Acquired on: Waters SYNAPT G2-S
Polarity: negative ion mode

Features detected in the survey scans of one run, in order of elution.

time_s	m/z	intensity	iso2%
50	488.786	3.4e3	-
51	257.115	2.3e4	-
51	213.007	1.9e4	-
51	236.023	1.3e4	-
51	254.034	1.3e4	-
51	243.018	1.2e4	-
51	325.035	1.2e4	-
51	260.041	1.1e4	-
51	429.117	9.1e3	-
51	329.063	8.0e3	-
51	271.058	8.0e3	-
51	124.990	7.1e3	-
51	648.202	7.0e3	-
51	302.100	6.1e3	-
51	176.936	5.8e3	-
51	237.019	5.5e3	-
51	259.130	5.3e3	-
51	152.001	5.0e3	-
51	101.023	4.8e3	-
51	171.006	4.4e3	-
51	227.023	4.0e3	-
51	236.060	3.9e3	-
51	275.041	3.9e3	-
51	211.001	3.4e3	-
51	235.076	3.3e3	-
52	565.061	1.5e4	22
52	154.999	1.5e4	-
52	348.088	1.0e4	-
52	247.046	8.0e3	-
52	344.099	7.8e3	-
52	199.037	7.1e3	-
52	212.024	5.6e3	-
52	489.075	5.2e3	-
52	346.072	4.9e3	-
52	587.042	4.7e3	-
52	505.049	4.3e3	-
52	263.023	3.5e3	-
53	235.039	2.2e4	-
53	303.084	2.0e4	-
53	145.014	1.2e4	-
53	181.017	9.3e3	-
53	164.986	7.5e3	-
53	157.013	7.1e3	-
53	273.073	4.7e3	-
53	209.012	4.7e3	-
53	256.050	4.6e3	-
53	232.987	4.5e3	-
53	507.062	3.5e3	-
53	241.047	3.4e3	-
53	227.067	3.4e3	-
54	153.030	2.9e4	-
54	335.051	1.2e4	-
54	277.040	8.8e3	-
54	187.025	8.4e3	-
54	124.014	6.8e3	-
54	690.214	5.8e3	-
54	228.045	5.2e3	-
54	217.083	4.6e3	-
54	183.041	4.5e3	-
54	305.100	4.5e3	-
54	292.104	3.9e3	-
55	206.049	3.1e4	-
55	539.115	5.1e3	-
55	125.024	3.8e3	-
56	128.035	1.5e4	-
56	170.046	9.5e3	-
56	144.066	8.4e3	-
56	166.051	4.6e3	-
56	216.910	4.1e3	-
56	197.021	3.5e3	-
57	343.079	7.8e3	-
57	286.971	5.1e3	-
57	189.040	4.8e3	-
57	165.066	3.8e3	-
57	340.068	3.3e3	-
58	355.973	3.9e3	-
59	369.009	1.1e4	-
59	281.028	5.4e3	-
59	222.044	5.0e3	-
59	325.019	4.7e3	-
59	384.983	4.0e3	-
59	418.112	3.8e3	-
59	279.073	3.4e3	-
60	147.030	1.5e4	-
60	173.093	8.7e3	-
60	176.986	7.7e3	-
60	216.099	6.5e3	-
60	293.937	3.7e3	-
60	369.987	3.6e3	-
60	325.996	3.4e3	-
61	248.032	9.0e3	-
61	247.028	5.7e3	-
61	159.030	4.6e3	-
63	203.997	6.9e3	-
63	164.057	5.0e3	-
64	242.031	1.0e4	-
65	359.100	1.9e4	-
65	343.080	8.0e3	-
65	220.988	5.0e3	-
66	188.002	1.2e4	-
66	203.002	9.6e3	-
66	151.026	6.5e3	-
66	195.033	5.8e3	-
66	179.002	5.2e3	-
66	299.984	3.7e3	-
66	191.002	3.6e3	-
66	151.006	3.3e3	-
67	243.001	4.7e3	-
67	539.116	4.7e3	-
67	245.013	4.3e3	-
67	622.084	3.9e3	-
68	524.116	3.0e4	10
68	151.040	1.1e4	-
68	558.068	9.8e3	-
68	167.002	5.1e3	-
68	245.030	5.0e3	-
68	194.997	4.7e3	-
68	169.015	4.2e3	-
69	379.027	2.4e4	12
69	183.030	1.5e4	-
69	297.969	9.7e3	-
69	395.001	7.2e3	-
69	139.040	5.7e3	-
69	529.137	4.0e3	-
69	715.962	3.4e3	-
69	355.050	3.3e3	-
70	316.116	8.5e3	-
70	130.998	4.8e3	-
70	303.085	4.1e3	-
70	241.977	4.0e3	-
70	495.143	4.0e3	-
70	154.998	3.9e3	-
72	481.073	2.4e4	12
72	210.044	1.9e4	5
72	421.004	7.4e3	-
72	442.986	6.4e3	-
73	188.002	1.6e4	-
73	427.012	6.0e3	-
73	310.970	5.9e3	-
73	373.041	5.9e3	-
73	115.003	5.3e3	-
73	137.035	3.9e3	-
73	395.126	3.6e3	-
73	464.969	3.2e3	-
74	253.131	7.4e3	-
74	431.057	7.2e3	12
74	453.039	4.6e3	-
75	359.100	2.6e4	-
75	355.071	1.5e4	-
75	194.068	3.8e3	-
75	200.057	3.7e3	-
75	218.067	3.6e3	-
75	371.045	3.3e3	-
76	243.063	2.1e4	-
76	151.040	1.0e4	-
76	179.002	9.4e3	-
76	206.997	3.8e3	-
76	556.095	3.7e3	-
77	467.094	2.9e4	11
77	232.988	1.3e4	7
77	218.997	7.8e3	-
77	226.003	6.4e3	-
77	168.981	4.8e3	-
77	489.076	4.0e3	-
77	254.035	3.6e3	-
77	565.062	3.3e3	-
78	287.089	1.6e4	-
78	161.045	1.4e4	-
78	204.981	9.1e3	-
78	622.179	7.1e3	-
78	310.098	5.5e3	-
78	233.013	4.8e3	-
78	255.016	3.9e3	-
78	269.079	3.6e3	-
78	343.079	3.3e3	-
79	188.057	1.5e4	-
79	282.006	1.0e4	-
79	351.122	8.1e3	-
79	165.022	6.5e3	-
79	432.128	4.6e3	-
79	342.121	4.2e3	-
79	128.035	4.0e3	-
79	133.050	4.0e3	-
80	259.047	2.4e4	21
80	236.971	2.3e4	-
80	470.097	2.0e4	-
80	157.014	8.1e3	-
80	248.057	5.2e3	-
80	379.975	4.0e3	-
80	297.979	4.0e3	-
80	178.037	3.9e3	-
80	554.139	3.3e3	-
81	363.088	1.4e4	-
81	237.008	7.6e3	-
83	444.122	7.8e3	-
83	532.040	6.4e3	16
83	259.094	3.5e3	-
83	367.094	3.2e3	-
83	448.154	3.2e3	-
84	205.035	1.3e4	6
84	203.002	3.3e3	-
85	218.997	1.6e4	-
85	519.102	1.3e4	8
85	357.087	1.2e4	-
85	238.039	1.1e4	-
85	203.973	8.2e3	-
85	295.061	5.8e3	-
85	541.085	5.1e3	-
85	261.008	4.6e3	-
86	172.061	4.9e3	-
86	355.051	3.9e3	-
86	289.057	3.6e3	-
86	325.012	3.5e3	-
87	134.047	6.2e3	-
87	365.158	5.5e3	-
87	170.046	3.8e3	-
87	246.099	3.7e3	-
88	317.052	2.8e4	-
88	204.981	1.4e4	-
88	167.002	3.9e3	-
89	147.030	1.0e4	-
89	160.007	9.2e3	-
89	359.100	7.6e3	-
89	241.003	5.9e3	-
89	275.071	5.9e3	-
89	263.077	4.8e3	-
89	167.038	3.4e3	-
89	231.992	3.4e3	-
90	258.992	1.3e4	-
90	344.041	4.7e3	-
90	245.115	3.3e3	-
91	272.042	6.1e3	-
91	139.006	6.1e3	-
91	323.020	5.4e3	-
91	385.078	4.7e3	-
91	190.018	3.8e3	-
92	147.066	4.7e3	-
92	549.038	4.6e3	-
92	248.024	4.3e3	-
92	165.055	4.2e3	-
92	287.035	3.5e3	-
93	253.047	1.1e4	-
93	187.025	6.3e3	-
93	205.018	5.9e3	-
93	125.024	5.6e3	-
93	382.977	4.6e3	-
93	271.058	4.2e3	-
94	176.986	1.7e4	-
94	335.147	1.6e4	-
94	309.077	1.4e4	-
94	275.024	5.5e3	-
94	195.033	4.9e3	-
94	225.007	4.9e3	-
94	424.051	4.1e3	-
95	192.981	2.9e4	-
95	481.109	1.7e4	14
95	165.022	1.1e4	-
95	188.986	4.9e3	-
95	389.087	3.9e3	-
95	331.163	3.7e3	-
97	174.077	2.6e4	-
97	354.097	1.2e4	-
97	188.002	8.0e3	-
97	503.091	4.1e3	-
98	206.997	1.3e4	-
98	142.051	1.0e4	-
98	260.024	8.1e3	-
98	365.158	7.9e3	-
98	243.099	7.5e3	-
98	373.115	4.8e3	-
98	200.002	3.6e3	-
99	444.030	5.3e3	-
99	184.062	3.9e3	-
100	204.034	2.0e4	-
100	261.044	8.2e3	-
100	440.086	6.2e3	-
101	218.997	1.9e4	-
101	227.067	6.0e3	-
101	203.973	3.8e3	-
102	344.973	9.4e3	-
102	144.066	6.8e3	-
102	228.018	4.3e3	-
102	497.147	3.7e3	-
102	369.009	3.3e3	-
103	280.942	4.4e3	-
104	374.984	1.0e4	-
104	622.193	8.5e3	11
104	226.988	4.2e3	-
105	404.995	1.3e4	13
105	310.955	7.0e3	-
105	308.986	3.2e3	-
106	275.024	1.7e4	6
106	458.993	4.4e3	-
106	283.007	3.3e3	-
109	202.018	1.2e4	-
109	280.087	3.9e3	-
109	320.937	3.4e3	-
110	259.130	5.3e3	-
110	298.070	5.3e3	-
110	165.055	3.2e3	-
111	160.007	3.0e4	4
111	265.120	9.8e3	-
111	218.013	5.8e3	-
111	215.104	5.3e3	-
111	290.088	3.6e3	-
112	162.023	5.0e3	-
112	335.147	4.0e3	-
112	134.047	4.0e3	-
112	302.067	3.4e3	-
113	277.039	3.7e3	-
113	263.077	3.3e3	-
114	187.018	5.0e3	-
115	186.077	1.1e4	-
115	608.144	3.8e3	-
115	301.105	3.6e3	-
115	157.077	3.5e3	-
115	307.098	3.4e3	-
116	202.072	2.0e4	-
116	227.997	4.3e3	-
116	264.055	3.5e3	-
117	174.077	9.7e3	-
117	232.029	6.6e3	-
117	269.126	6.2e3	-
117	429.117	5.7e3	-
117	373.101	4.0e3	-
117	441.093	3.3e3	33
118	289.057	6.5e3	8
118	355.078	4.5e3	-
119	324.073	1.0e4	-
119	204.981	6.6e3	-
119	203.973	4.5e3	-
119	247.029	3.9e3	-
120	387.083	2.4e4	5
120	233.086	1.9e4	-
120	282.085	1.2e4	-
120	243.051	9.2e3	8
120	340.068	6.7e3	21
120	108.045	4.3e3	-
120	219.993	4.1e3	-
121	263.024	2.1e4	-
121	160.007	1.2e4	-
121	317.122	4.3e3	-
121	350.072	3.9e3	-
122	187.109	1.2e4	-
122	213.088	7.9e3	-
122	259.029	6.4e3	-
122	246.008	6.3e3	-
122	283.069	5.8e3	-
122	232.083	4.4e3	-
122	303.018	3.2e3	-
124	194.942	2.1e4	-
124	188.986	1.0e4	-
124	227.997	5.7e3	-
124	236.023	5.0e3	-
124	245.012	3.9e3	-
124	309.011	3.4e3	-
125	237.091	3.1e4	5
125	524.114	1.2e4	13
125	369.065	1.1e4	-
125	205.017	9.2e3	-
125	252.054	8.5e3	-
125	295.056	7.2e3	-
125	272.992	6.1e3	-
125	177.022	6.0e3	-
125	331.048	4.7e3	-
125	445.025	4.6e3	-
125	311.983	4.3e3	-
126	300.021	1.1e4	-
126	269.078	7.9e3	-
126	421.073	7.4e3	-
126	559.996	4.4e3	-
126	463.056	4.3e3	-
126	241.083	4.1e3	-
126	243.098	3.8e3	-
127	195.033	8.5e3	-
127	549.093	4.7e3	-
128	528.954	1.9e4	18
128	280.941	1.4e4	11
128	712.936	8.6e3	24
128	216.087	6.8e3	-
128	360.946	5.0e3	27
128	648.904	4.7e3	-
128	896.919	3.6e3	-
128	387.094	3.4e3	-
128	289.103	3.3e3	-
129	528.021	5.4e3	-
129	464.923	5.3e3	-
129	506.040	4.7e3	-
129	832.918	3.6e3	-
130	344.040	1.8e4	-
130	464.955	1.2e4	-
130	221.012	6.5e3	-
130	648.935	5.8e3	26
130	246.991	4.7e3	-
130	608.088	4.6e3	15
130	474.032	4.6e3	21
131	277.002	3.1e4	5
131	231.080	2.9e4	-
131	219.050	2.4e4	6
131	215.001	1.9e4	6
